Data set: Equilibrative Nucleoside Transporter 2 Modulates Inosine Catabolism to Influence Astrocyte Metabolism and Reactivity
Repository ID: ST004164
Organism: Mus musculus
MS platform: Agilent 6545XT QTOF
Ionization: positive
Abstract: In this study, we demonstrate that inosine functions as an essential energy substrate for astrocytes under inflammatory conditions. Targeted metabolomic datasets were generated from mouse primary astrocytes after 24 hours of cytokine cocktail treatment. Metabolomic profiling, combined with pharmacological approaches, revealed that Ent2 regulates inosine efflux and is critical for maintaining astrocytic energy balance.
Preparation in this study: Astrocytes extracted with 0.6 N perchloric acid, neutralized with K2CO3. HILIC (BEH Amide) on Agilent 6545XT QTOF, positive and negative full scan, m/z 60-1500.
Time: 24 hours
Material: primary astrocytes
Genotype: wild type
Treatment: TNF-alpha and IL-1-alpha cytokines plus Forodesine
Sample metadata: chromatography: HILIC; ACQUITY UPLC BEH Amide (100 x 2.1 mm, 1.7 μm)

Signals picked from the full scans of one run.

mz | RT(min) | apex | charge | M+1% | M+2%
1117.707 | 3.47 | 5.6e2 | - | - | -
1118.705 | 3.48 | 1.3e3 | - | - | -
1166.694 | 3.50 | 3.3e2 | - | - | -
1021.730 | 3.50 | 4.6e2 | - | - | -
1019.732 | 3.52 | 7.1e2 | - | - | -
1314.657 | 3.52 | 2.7e2 | - | - | -
1116.706 | 3.53 | 1.2e3 | - | - | -
1214.683 | 3.53 | 6.1e2 | 1 | 65 | -
1412.635 | 3.55 | 3.8e2 | - | - | -
1217.682 | 3.55 | 3.5e2 | - | - | -
1218.679 | 3.58 | 3.1e2 | - | - | -
1198.706 | 3.68 | 3.2e2 | - | - | -
904.779 | 3.69 | 1.0e3 | - | - | -
1004.754 | 3.69 | 5.3e2 | - | - | -
1102.730 | 3.69 | 4.4e2 | - | - | -
1002.756 | 3.70 | 8.0e2 | - | - | -
906.778 | 3.70 | 7.8e2 | - | - | -
1100.732 | 3.70 | 4.0e2 | - | - | -
808.802 | 3.70 | 9.9e2 | - | - | -
710.825 | 3.70 | 8.9e2 | - | - | -
416.895 | 3.71 | 1.2e3 | - | - | -
888.805 | 3.71 | 8.9e2 | - | - | -
792.827 | 3.71 | 7.4e2 | - | - | -
694.851 | 3.71 | 7.2e2 | - | - | -
220.941 | 3.72 | 1.3e3 | - | - | -
548.954 | 3.73 | 7.0e2 | - | - | -
1038.970 | 3.74 | 1.2e3 | - | - | -
1120.974 | 3.74 | 1.0e3 | - | - | -
1202.975 | 3.74 | 5.5e2 | - | - | -
1104.999 | 3.75 | 1.0e3 | - | - | -
1187.003 | 3.75 | 6.7e2 | 1 | 41 | -
1023.999 | 3.75 | 4.3e2 | - | - | -
974.008 | 3.76 | 4.7e2 | - | - | -
981.995 | 3.76 | 4.1e2 | - | - | -
1171.029 | 3.77 | 1.1e3 | - | - | -
892.006 | 3.77 | 4.3e2 | - | - | -
933.006 | 3.77 | 4.2e2 | - | - | -
1253.031 | 3.77 | 4.0e2 | - | - | -
944.988 | 3.77 | 2.7e2 | - | - | -
1022.997 | 3.78 | 1.4e3 | - | - | -
